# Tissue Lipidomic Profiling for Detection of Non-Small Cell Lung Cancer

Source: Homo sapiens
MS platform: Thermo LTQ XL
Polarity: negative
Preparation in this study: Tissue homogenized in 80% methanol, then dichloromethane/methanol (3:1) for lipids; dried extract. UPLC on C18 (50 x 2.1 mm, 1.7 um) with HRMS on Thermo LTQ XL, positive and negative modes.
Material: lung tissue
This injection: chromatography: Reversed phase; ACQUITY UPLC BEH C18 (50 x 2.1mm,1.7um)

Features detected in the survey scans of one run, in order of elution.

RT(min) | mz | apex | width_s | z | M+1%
1.26 | 704.4149 | 6.2e5 | 15 | 1 | 35
1.26 | 129.0180 | 5.4e5 | 36 | - | -
1.26 | 520.3044 | 5.0e5 | 11 | 1 | 25
1.26 | 111.0074 | 3.3e5 | 30 | - | -
1.26 | 546.3205 | 3.3e5 | 12 | - | -
1.26 | 538.3157 | 2.2e5 | 13 | - | -
1.26 | 848.4588 | 2.0e5 | 38 | - | -
1.26 | 715.3666 | 1.8e5 | 16 | - | -
1.26 | 741.3825 | 1.6e5 | 21 | - | -
1.26 | 656.3563 | 1.3e5 | 19 | - | -
1.26 | 265.0562 | 1.1e5 | 17 | - | -
1.26 | 667.3670 | 1.1e5 | 8 | - | -
1.26 | 260.0581 | 1.0e5 | 16 | - | -
1.28 | 608.3213 | 4.6e5 | 16 | 1 | 34
1.28 | 552.3671 | 4.5e5 | 12 | - | -
1.28 | 562.3161 | 3.9e5 | 20 | 1 | 34
1.28 | 636.3530 | 3.9e5 | 13 | - | -
1.28 | 624.3891 | 3.3e5 | 14 | 1 | 43
1.28 | 695.4345 | 2.5e5 | 14 | - | -
1.28 | 866.4702 | 2.1e5 | 29 | - | -
1.28 | 572.3361 | 2.0e5 | 11 | - | -
1.28 | 764.4358 | 2.0e5 | 28 | - | -
1.28 | 794.4476 | 1.9e5 | 22 | - | -
1.28 | 724.4055 | 1.9e5 | 27 | - | -
1.28 | 381.0846 | 1.7e5 | 11 | - | -
1.28 | 497.3485 | 1.7e5 | 9 | - | -
1.28 | 610.3722 | 1.5e5 | 21 | - | -
1.28 | 154.9975 | 1.5e5 | 12 | - | -
1.28 | 293.0686 | 1.2e5 | 13 | - | -
1.28 | 683.3415 | 1.1e5 | 8 | - | -
1.28 | 761.4085 | 1.1e5 | 10 | - | -
1.28 | 160.0142 | 1.0e5 | 15 | - | -
1.28 | 936.5116 | 1.0e5 | 13 | - | -
1.30 | 922.5324 | 6.0e5 | 23 | 1 | 53
1.30 | 706.4299 | 3.9e5 | 16 | 1 | 44
1.30 | 552.3323 | 3.3e5 | 13 | 1 | 32
1.30 | 325.0776 | 2.7e5 | 29 | - | -
1.30 | 757.4148 | 2.2e5 | 18 | - | -
1.30 | 740.4372 | 2.0e5 | 9 | - | -
1.30 | 778.4513 | 1.9e5 | 31 | - | -
1.30 | 416.3746 | 1.5e5 | 9 | - | -
1.30 | 934.4943 | 1.4e5 | 18 | - | -
1.30 | 162.0299 | 1.2e5 | 44 | - | -
1.30 | 123.9008 | 1.2e5 | 32 | - | -
1.30 | 103.0386 | 1.0e5 | 12 | - | -
1.32 | 438.3004 | 4.8e5 | 11 | 1 | 32
1.32 | 466.2939 | 4.4e5 | 11 | 1 | 24
1.32 | 739.3681 | 3.0e5 | 14 | - | -
1.32 | 790.4517 | 2.3e5 | 29 | - | -
1.32 | 948.5498 | 1.6e5 | 23 | 1 | 73
1.32 | 530.3253 | 1.4e5 | 10 | - | -
1.32 | 944.9283 | 9.9e4 | 9 | - | -
1.32 | 183.0665 | 9.6e4 | 11 | - | -
1.32 | 596.3599 | 9.5e4 | 12 | - | -
1.36 | 904.5214 | 5.1e5 | 29 | - | -
1.36 | 472.3645 | 3.2e5 | 10 | - | -
1.36 | 664.3487 | 2.8e5 | 32 | - | -
1.36 | 738.4212 | 2.1e5 | 17 | - | -
1.36 | 804.4672 | 2.0e5 | 17 | - | -
1.36 | 668.3774 | 1.9e5 | 11 | - | -
1.36 | 749.3881 | 1.5e5 | 11 | - | -
1.39 | 283.2640 | 4.1e5 | 22 | - | -
1.39 | 722.4255 | 4.1e5 | 23 | 1 | 37
1.39 | 720.4456 | 3.2e5 | 24 | 1 | 48
1.39 | 892.5558 | 2.1e5 | 22 | 1 | 54
1.39 | 852.4895 | 1.9e5 | 16 | - | -
1.39 | 833.4654 | 1.8e5 | 13 | - | -
1.39 | 693.4181 | 1.7e5 | 23 | - | -
1.39 | 652.4186 | 1.3e5 | 8 | - | -
1.39 | 709.4138 | 1.2e5 | 9 | - | -
1.39 | 248.0576 | 1.1e5 | 18 | - | -
1.39 | 1015.5232 | 1.0e5 | 5 | - | -
1.41 | 906.5378 | 4.8e5 | 18 | 1 | 45
1.41 | 464.3157 | 1.5e5 | 7 | - | -
1.41 | 932.5536 | 1.5e5 | 18 | - | -
1.41 | 221.0463 | 1.1e5 | 47 | - | -
1.41 | 721.4140 | 8.8e4 | 9 | - | -
1.43 | 850.4725 | 5.4e5 | 22 | 1 | 50
1.43 | 1013.5095 | 2.5e5 | 14 | - | -
1.43 | 710.4273 | 1.3e5 | 19 | - | -
1.43 | 950.5643 | 1.3e5 | 18 | - | -
1.43 | 735.4295 | 9.4e4 | 11 | - | -
1.46 | 508.3413 | 3.3e5 | 14 | - | -
1.46 | 134.8638 | 1.8e5 | 16 | - | -
1.46 | 143.0239 | 1.3e5 | 50 | - | -
1.48 | 763.4029 | 4.2e5 | 13 | 1 | 45
1.48 | 891.5466 | 3.2e5 | 50 | - | -
1.48 | 736.4411 | 1.6e5 | 31 | - | -
1.50 | 886.5102 | 6.3e5 | 15 | 1 | 51
1.50 | 652.3840 | 6.1e5 | 15 | - | -
1.50 | 321.2107 | 5.6e5 | 12 | - | -
1.50 | 878.5040 | 5.4e5 | 58 | - | -
1.50 | 799.4765 | 5.3e5 | 7 | - | -
1.50 | 716.4148 | 5.2e5 | 14 | - | -
1.50 | 888.5262 | 4.9e5 | 31 | 1 | 45
1.50 | 692.4153 | 4.6e5 | 30 | - | -
1.50 | 231.9312 | 4.5e5 | 17 | - | -
1.50 | 481.3524 | 4.4e5 | 13 | - | -
1.50 | 732.4104 | 4.4e5 | 12 | - | -
1.50 | 580.3627 | 4.2e5 | 15 | - | -
1.50 | 748.4411 | 4.2e5 | 33 | - | -
1.50 | 891.4890 | 4.1e5 | 12 | - | -
1.50 | 979.5043 | 3.7e5 | 31 | - | -
1.50 | 656.3588 | 3.5e5 | 12 | - | -
1.50 | 513.3098 | 3.4e5 | 10 | - | -
1.50 | 633.3616 | 3.3e5 | 9 | - | -
1.50 | 609.3406 | 3.1e5 | 9 | - | -
1.50 | 626.3461 | 3.0e5 | 9 | - | -
1.50 | 997.5144 | 3.0e5 | 23 | - | -
1.50 | 585.3408 | 2.9e5 | 8 | - | -
1.50 | 682.3727 | 2.8e5 | 13 | - | -
1.50 | 187.9410 | 2.7e5 | 19 | - | -
1.50 | 830.4472 | 2.5e5 | 41 | - | -
1.50 | 633.3966 | 2.0e5 | 7 | - | -
1.50 | 758.4232 | 1.9e5 | 32 | - | -
1.50 | 325.0948 | 1.7e5 | 30 | - | -
1.52 | 658.3735 | 6.4e5 | 12 | 1 | 48
1.52 | 297.2435 | 6.2e5 | 13 | - | -
1.52 | 688.3838 | 6.0e5 | 17 | 1 | 36
1.52 | 622.3734 | 5.7e5 | 34 | 1 | 56
1.52 | 349.2420 | 5.6e5 | 12 | - | -
1.52 | 856.4623 | 4.9e5 | 14 | 1 | 49
1.52 | 929.5048 | 4.7e5 | 13 | 1 | 67
1.52 | 700.3847 | 4.6e5 | 11 | - | -
1.52 | 868.5002 | 4.5e5 | 15 | 1 | 59
1.52 | 746.4255 | 4.4e5 | 25 | 1 | 40
1.52 | 473.2828 | 4.4e5 | 10 | - | -
1.52 | 509.2887 | 4.1e5 | 14 | - | -
1.52 | 686.3689 | 4.1e5 | 12 | - | -
1.52 | 644.3574 | 4.1e5 | 13 | - | -
1.52 | 712.4190 | 4.0e5 | 14 | - | -
1.52 | 867.5040 | 3.9e5 | 12 | - | -
1.52 | 309.1744 | 3.5e5 | 14 | - | -
1.52 | 518.3249 | 3.4e5 | 6 | - | -
1.52 | 652.3601 | 3.1e5 | 10 | - | -
1.52 | 369.3012 | 3.1e5 | 12 | - | -
1.52 | 838.4514 | 3.1e5 | 14 | - | -
1.52 | 669.3980 | 2.9e5 | 14 | - | -
1.52 | 108.0189 | 2.7e5 | 19 | - | -
1.52 | 630.3421 | 2.6e5 | 12 | - | -
1.52 | 762.4570 | 2.4e5 | 18 | - | -
1.52 | 678.4348 | 2.4e5 | 14 | - | -
1.52 | 760.4407 | 2.3e5 | 37 | - | -
1.52 | 918.5007 | 2.2e5 | 7 | - | -
1.52 | 754.4291 | 2.1e5 | 13 | - | -
1.52 | 914.5039 | 1.8e5 | 17 | - | -
1.52 | 882.4755 | 1.7e5 | 34 | - | -
1.54 | 650.4046 | 6.5e5 | 25 | - | -
1.54 | 876.4879 | 6.4e5 | 34 | 1 | 53
1.54 | 606.3786 | 6.2e5 | 26 | - | -
1.54 | 947.5137 | 5.6e5 | 19 | 1 | 54
1.54 | 278.0928 | 5.6e5 | 19 | - | -
1.54 | 841.4874 | 5.5e5 | 14 | - | -
1.54 | 640.3626 | 5.2e5 | 14 | 1 | 42
1.54 | 884.4932 | 4.4e5 | 13 | 1 | 63
1.54 | 902.5025 | 4.2e5 | 24 | - | -
1.54 | 622.4092 | 3.9e5 | 12 | - | -
1.54 | 833.4811 | 3.8e5 | 10 | - | -
1.54 | 437.2681 | 3.2e5 | 15 | - | -
1.54 | 682.4096 | 2.9e5 | 15 | - | -
1.54 | 772.4407 | 2.6e5 | 10 | - | -
1.54 | 830.4818 | 2.6e5 | 12 | - | -
1.54 | 742.3936 | 2.4e5 | 9 | - | -
1.54 | 932.5158 | 2.2e5 | 19 | - | -
1.54 | 768.4446 | 2.0e5 | 11 | - | -
1.54 | 525.3247 | 1.9e5 | 8 | - | -
1.54 | 265.0736 | 1.8e5 | 17 | - | -
1.54 | 742.4296 | 1.8e5 | 14 | - | -
1.54 | 647.3764 | 1.7e5 | 15 | - | -
1.54 | 381.2318 | 1.5e5 | 12 | - | -
1.58 | 710.4035 | 6.3e5 | 12 | 1 | 48
1.58 | 686.4039 | 6.2e5 | 14 | 1 | 38
1.58 | 642.3787 | 6.0e5 | 15 | 1 | 39
1.58 | 728.4149 | 5.5e5 | 18 | 1 | 38
1.58 | 832.4620 | 5.5e5 | 26 | - | -
1.58 | 656.3937 | 5.1e5 | 17 | 1 | 36
1.58 | 676.4196 | 5.0e5 | 11 | - | -
1.58 | 678.3994 | 4.9e5 | 13 | 1 | 45
1.58 | 285.2434 | 4.9e5 | 11 | - | -
1.58 | 700.4193 | 4.8e5 | 14 | 1 | 41
1.58 | 726.3986 | 4.4e5 | 13 | 1 | 49
1.58 | 632.3945 | 4.4e5 | 14 | - | -
1.58 | 390.2684 | 4.2e5 | 12 | - | -
1.58 | 139.0058 | 4.2e5 | 15 | - | -
1.58 | 893.5020 | 4.2e5 | 14 | 1 | 75
1.58 | 548.3361 | 3.8e5 | 25 | - | -
1.58 | 602.3832 | 3.8e5 | 8 | - | -
1.58 | 589.3711 | 3.7e5 | 15 | - | -
1.58 | 714.3990 | 3.7e5 | 13 | - | -
1.58 | 463.3430 | 3.5e5 | 11 | - | -
1.58 | 822.4589 | 3.5e5 | 15 | - | -
1.58 | 744.4095 | 3.4e5 | 14 | - | -
1.58 | 664.4208 | 3.4e5 | 12 | - | -
1.58 | 592.3636 | 3.3e5 | 11 | - | -
1.58 | 796.4402 | 3.0e5 | 17 | 1 | 53
1.58 | 873.4905 | 3.0e5 | 15 | - | -
1.58 | 900.5243 | 2.8e5 | 17 | 1 | 71
1.58 | 872.4929 | 2.8e5 | 14 | - | -
1.58 | 480.2740 | 2.8e5 | 10 | - | -
1.58 | 353.2005 | 2.7e5 | 14 | - | -
1.58 | 714.4345 | 2.7e5 | 19 | - | -
1.58 | 145.0509 | 2.6e5 | 208 | - | -
1.58 | 172.0507 | 2.6e5 | 195 | - | -
1.58 | 337.2057 | 2.5e5 | 17 | - | -
1.58 | 815.4679 | 2.2e5 | 13 | - | -
1.58 | 786.4535 | 2.1e5 | 13 | - | -
1.58 | 171.0666 | 2.1e5 | 68 | - | -
1.58 | 854.4823 | 2.1e5 | 11 | - | -
1.58 | 684.4226 | 2.0e5 | 13 | - | -
1.58 | 248.0821 | 2.0e5 | 18 | - | -
1.58 | 780.4457 | 2.0e5 | 15 | - | -
1.58 | 195.0502 | 1.9e5 | 21 | - | -
1.58 | 688.4191 | 1.9e5 | 31 | - | -
1.58 | 784.4372 | 1.9e5 | 8 | - | -
1.58 | 497.2938 | 1.8e5 | 13 | - | -
1.58 | 934.5298 | 1.8e5 | 23 | - | -
1.58 | 690.4352 | 1.8e5 | 22 | - | -
1.58 | 756.4463 | 1.8e5 | 14 | - | -
1.61 | 668.3935 | 6.4e5 | 13 | - | -
1.61 | 342.2474 | 6.4e5 | 7 | - | -
1.61 | 614.3837 | 6.2e5 | 12 | 1 | 37
1.61 | 561.3394 | 6.1e5 | 28 | - | -
1.61 | 660.3887 | 6.0e5 | 13 | 1 | 44
1.61 | 849.4933 | 5.6e5 | 13 | - | -
1.61 | 614.3472 | 5.5e5 | 13 | 1 | 41
1.61 | 852.5078 | 5.4e5 | 15 | 1 | 49
1.61 | 854.5202 | 5.1e5 | 15 | - | -
1.61 | 718.4304 | 5.1e5 | 14 | 1 | 37
1.61 | 965.5240 | 4.8e5 | 19 | 1 | 48
1.61 | 851.5111 | 4.8e5 | 15 | - | -
1.61 | 158.9744 | 4.6e5 | 18 | - | -
1.61 | 698.4038 | 4.6e5 | 12 | 1 | 46
1.61 | 906.4970 | 4.6e5 | 17 | - | -
1.61 | 372.1400 | 4.6e5 | 21 | - | -
1.61 | 744.4465 | 4.5e5 | 19 | 1 | 40
1.61 | 658.4093 | 4.4e5 | 13 | 1 | 39
1.61 | 244.0672 | 4.4e5 | 20 | - | -
1.61 | 666.3752 | 4.3e5 | 12 | - | -
1.61 | 597.3658 | 4.2e5 | 8 | - | -
1.61 | 313.2387 | 4.0e5 | 10 | - | -
1.61 | 429.2665 | 3.9e5 | 8 | - | -
1.61 | 207.0674 | 3.4e5 | 15 | - | -
1.61 | 662.4063 | 3.2e5 | 20 | - | -
1.61 | 778.4938 | 3.2e5 | 8 | - | -
1.61 | 670.4076 | 3.2e5 | 14 | - | -
1.61 | 590.3836 | 3.2e5 | 13 | - | -
1.61 | 598.3508 | 3.1e5 | 15 | - | -
1.61 | 888.4877 | 2.9e5 | 17 | - | -
1.61 | 574.3515 | 2.9e5 | 11 | - | -
1.61 | 806.4593 | 2.9e5 | 14 | - | -
1.61 | 576.3673 | 2.6e5 | 15 | - | -
1.61 | 717.4189 | 2.5e5 | 8 | - | -
1.61 | 235.0626 | 2.4e5 | 15 | - | -
1.61 | 772.4773 | 2.4e5 | 14 | - | -
1.61 | 242.1758 | 2.3e5 | 17 | - | -
1.61 | 916.5191 | 2.2e5 | 19 | - | -
1.61 | 638.4058 | 2.2e5 | 23 | - | -
1.61 | 746.4612 | 2.2e5 | 20 | - | -
1.61 | 171.0302 | 2.2e5 | 36 | - | -
1.61 | 716.4506 | 2.1e5 | 15 | - | -
1.61 | 438.2683 | 2.1e5 | 9 | - | -
1.61 | 532.3412 | 2.0e5 | 12 | - | -
1.61 | 980.5074 | 1.9e5 | 41 | - | -
1.61 | 601.3268 | 1.9e5 | 8 | - | -
1.61 | 840.5045 | 1.8e5 | 11 | - | -
1.61 | 115.0023 | 1.8e5 | 7 | - | -
1.61 | 883.4999 | 1.8e5 | 13 | - | -
1.61 | 323.2593 | 1.6e5 | 17 | - | -
1.64 | 666.5371 | 5.8e5 | 8 | - | -
1.64 | 636.3671 | 5.7e5 | 7 | - | -
1.64 | 644.3942 | 4.8e5 | 30 | 1 | 38
1.64 | 489.3237 | 4.7e5 | 9 | - | -
1.64 | 793.4876 | 4.3e5 | 12 | - | -
1.64 | 836.5057 | 4.3e5 | 6 | 1 | 53
1.64 | 628.3992 | 4.1e5 | 12 | - | -
1.64 | 115.9193 | 4.0e5 | 15 | - | -
1.64 | 646.4098 | 3.9e5 | 12 | - | -
1.64 | 708.4108 | 3.9e5 | 34 | 1 | 38
1.64 | 890.5032 | 3.8e5 | 13 | - | -
1.64 | 340.1297 | 3.0e5 | 20 | - | -
1.64 | 898.5087 | 2.7e5 | 14 | 1 | 64
1.64 | 770.4608 | 2.5e5 | 14 | - | -
1.64 | 696.3885 | 2.4e5 | 14 | - | -
1.64 | 857.4994 | 1.7e5 | 12 | - | -
1.64 | 702.4346 | 1.6e5 | 24 | - | -
1.64 | 537.4160 | 1.6e5 | 16 | - | -
1.64 | 232.9879 | 1.2e5 | 74 | - | -
1.66 | 355.3218 | 3.6e5 | 5 | - | -
1.66 | 665.4043 | 3.3e5 | 12 | - | -
1.66 | 652.4004 | 3.3e5 | 20 | - | -
1.66 | 775.4773 | 3.3e5 | 11 | 1 | 59
1.66 | 950.5288 | 2.7e5 | 15 | - | -
1.66 | 814.4875 | 1.7e5 | 15 | - | -
1.68 | 597.3931 | 3.7e5 | 8 | - | -
1.68 | 874.5080 | 3.2e5 | 22 | - | -
1.68 | 777.4936 | 3.0e5 | 15 | - | -
1.68 | 803.4348 | 2.5e5 | 10 | 1 | 61
1.68 | 445.3325 | 2.4e5 | 14 | - | -
1.68 | 832.4983 | 2.0e5 | 20 | - | -
1.68 | 908.5540 | 1.5e5 | 23 | - | -
1.68 | 695.4352 | 1.2e5 | 7 | - | -
1.70 | 856.4991 | 2.8e5 | 18 | - | -
1.72 | 158.0349 | 4.1e5 | 237 | - | -
1.72 | 732.4459 | 4.0e5 | 32 | 1 | 42
1.72 | 552.3670 | 2.9e5 | 12 | 1 | 41
1.72 | 194.0465 | 1.9e5 | 155 | - | -
1.72 | 893.5608 | 1.3e5 | 24 | - | -
1.76 | 418.2998 | 2.0e5 | 8 | - | -
1.76 | 607.3821 | 1.8e5 | 32 | - | -
1.76 | 905.5235 | 1.0e5 | 17 | - | -
1.76 | 907.5401 | 1.0e5 | 24 | - | -
1.78 | 730.4670 | 1.9e5 | 13 | - | -
1.78 | 708.4460 | 1.8e5 | 14 | 1 | 54
1.78 | 849.5322 | 1.4e5 | 41 | - | -
1.78 | 790.4884 | 9.1e4 | 13 | - | -
1.81 | 554.3830 | 6.2e5 | 13 | 1 | 29
1.81 | 640.3991 | 5.8e5 | 13 | 1 | 39
1.81 | 890.5419 | 5.6e5 | 45 | - | -
1.81 | 646.3930 | 3.7e5 | 12 | 1 | 32
1.81 | 552.3314 | 2.9e5 | 14 | 1 | 32
1.81 | 892.5591 | 2.5e5 | 31 | - | -
1.81 | 734.4609 | 1.3e5 | 18 | - | -
1.81 | 966.5621 | 1.2e5 | 14 | - | -
1.85 | 806.4309 | 4.8e5 | 13 | 1 | 45
1.85 | 958.9284 | 2.6e5 | 10 | - | -
1.85 | 532.3023 | 1.4e5 | 12 | - | -
1.85 | 652.4224 | 1.1e5 | 15 | - | -
1.85 | 169.0146 | 9.4e4 | 82 | - | -
1.85 | 213.0411 | 8.8e4 | 16 | - | -
1.85 | 929.6377 | 7.4e4 | 6 | - | -
1.88 | 580.3672 | 3.3e5 | 18 | 1 | 43
1.88 | 948.5513 | 1.8e5 | 18 | - | -
1.88 | 666.4180 | 1.8e5 | 12 | - | -
1.88 | 589.3711 | 8.0e4 | 12 | - | -
1.88 | 756.4827 | 7.9e4 | 12 | - | -
1.88 | 747.5304 | 6.5e4 | 10 | - | -
1.90 | 898.5476 | 1.9e5 | 25 | 1 | 64
1.90 | 490.3302 | 1.4e5 | 10 | - | -
1.90 | 880.5161 | 1.4e5 | 28 | - | -
1.90 | 219.0412 | 6.8e4 | 9 | - | -
1.92 | 722.4622 | 3.3e5 | 15 | 1 | 47
1.92 | 932.5555 | 2.5e5 | 26 | 1 | 51
1.92 | 952.5772 | 1.2e5 | 33 | - | -
1.92 | 129.0544 | 8.2e4 | 18 | - | -
1.92 | 657.3976 | 8.2e4 | 10 | - | -
1.92 | 236.0574 | 6.6e4 | 10 | - | -
1.94 | 874.5459 | 5.6e5 | 35 | 1 | 50
1.96 | 609.3623 | 1.2e5 | 12 | - | -
1.96 | 936.5827 | 1.1e5 | 16 | - | -
1.96 | 494.3256 | 9.0e4 | 11 | - | -
1.96 | 196.9836 | 7.2e4 | 12 | - | -
1.98 | 299.2592 | 5.7e5 | 11 | 1 | 22
1.98 | 950.5678 | 3.8e5 | 23 | 1 | 57
1.98 | 934.5720 | 2.8e5 | 25 | 1 | 55
1.98 | 112.9810 | 9.3e4 | 13 | - | -
1.98 | 168.0557 | 8.5e4 | 21 | - | -
1.98 | 948.5119 | 6.9e4 | 13 | - | -
1.98 | 144.0654 | 6.5e4 | 7 | - | -
2.00 | 590.3831 | 4.7e5 | 18 | 1 | 37
2.00 | 455.1021 | 4.4e5 | 30 | 1 | 20
2.00 | 916.5589 | 2.7e5 | 42 | 1 | 51
2.00 | 758.4627 | 1.6e5 | 20 | - | -
2.00 | 914.5426 | 1.4e5 | 47 | - | -
2.00 | 469.0211 | 9.0e4 | 15 | - | -
2.00 | 541.3746 | 8.4e4 | 7 | - | -
2.00 | 623.4138 | 7.9e4 | 5 | - | -
2.00 | 116.0339 | 7.3e4 | 7 | - | -
2.00 | 478.2939 | 7.3e4 | 15 | - | -
2.02 | 857.5380 | 1.9e5 | 29 | - | -
2.02 | 615.3871 | 1.1e5 | 19 | - | -
2.02 | 634.4099 | 1.1e5 | 15 | - | -
2.02 | 495.3694 | 7.9e4 | 9 | - | -
2.02 | 191.0454 | 7.4e4 | 15 | - | -
2.04 | 903.5813 | 6.8e4 | 11 | - | -
2.07 | 248.9602 | 4.5e5 | 13 | - | -
2.07 | 189.0074 | 1.6e5 | 98 | - | -
2.07 | 207.0504 | 8.8e4 | 13 | - | -
2.07 | 226.9780 | 8.1e4 | 12 | - | -
2.07 | 867.5439 | 6.9e4 | 10 | - | -
2.07 | 878.5756 | 6.1e4 | 9 | - | -
2.11 | 225.0124 | 5.0e5 | 50 | - | -
2.11 | 239.0282 | 3.0e5 | 71 | - | -
2.11 | 889.5070 | 2.4e5 | 18 | - | -
2.11 | 840.5037 | 9.9e4 | 25 | - | -
2.11 | 913.5105 | 9.5e4 | 8 | - | -
2.13 | 131.0352 | 3.0e5 | 56 | - | -
2.13 | 565.3779 | 3.0e5 | 13 | - | -
2.13 | 463.3432 | 2.8e5 | 11 | - | -
2.13 | 882.5126 | 1.3e5 | 15 | - | -
2.13 | 886.5455 | 1.2e5 | 37 | - | -
2.13 | 798.4928 | 1.2e5 | 16 | - | -
2.13 | 112.9802 | 1.0e5 | 31 | - | -
2.13 | 125.0231 | 8.7e4 | 12 | - | -
2.13 | 696.4247 | 8.5e4 | 11 | - | -
2.13 | 317.0504 | 7.9e4 | 24 | - | -
2.15 | 775.4767 | 5.2e5 | 9 | 1 | 61
2.15 | 819.5029 | 4.2e5 | 9 | 1 | 74
2.15 | 874.5087 | 2.8e5 | 17 | 1 | 64
2.15 | 879.5080 | 2.4e5 | 57 | - | -
2.15 | 413.3079 | 2.2e5 | 8 | - | -
